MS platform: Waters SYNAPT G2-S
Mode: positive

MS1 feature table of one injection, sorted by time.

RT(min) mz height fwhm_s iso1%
14.34 158.986 1.3e2 12 -
14.34 150.027 1.2e2 11 -
14.36 202.872 4.0e2 5 -
14.36 295.893 2.4e2 25 -
14.36 174.983 2.3e2 29 -
14.36 208.006 2.0e2 17 -
14.36 323.099 2.0e2 6 -
14.36 160.110 1.8e2 24 -
14.36 186.008 1.8e2 13 -
14.36 140.995 1.7e2 17 -
14.36 208.883 1.7e2 18 -
14.36 210.944 1.6e2 8 -
14.36 269.918 1.6e2 8 -
14.36 135.044 1.6e2 11 -
14.36 135.970 1.6e2 21 -
14.36 256.891 1.6e2 11 -
14.36 277.859 1.5e2 14 -
14.36 186.935 1.5e2 5 -
14.36 230.868 1.4e2 8 -
14.36 176.981 1.3e2 7 -
14.36 185.894 1.3e2 48 -
14.36 234.933 1.2e2 11 -
14.36 274.879 9.6e1 9 -
14.38 192.937 3.6e2 15 -
14.38 207.031 3.0e2 11 -
14.38 144.081 2.9e2 20 -
14.38 108.959 2.9e2 40 -
14.38 136.112 2.7e2 19 -
14.38 133.927 2.2e2 11 -
14.38 143.960 2.1e2 44 -
14.38 262.877 2.1e2 13 -
14.38 190.944 2.0e2 32 -
14.38 125.963 1.9e2 47 -
14.38 214.015 1.8e2 12 -
14.38 155.154 1.8e2 31 -
14.38 413.266 1.8e2 18 -
14.38 115.979 1.6e2 41 -
14.38 203.092 1.2e2 15 -
14.38 158.040 8.0e1 8 -
14.39 130.008 4.4e2 32 -
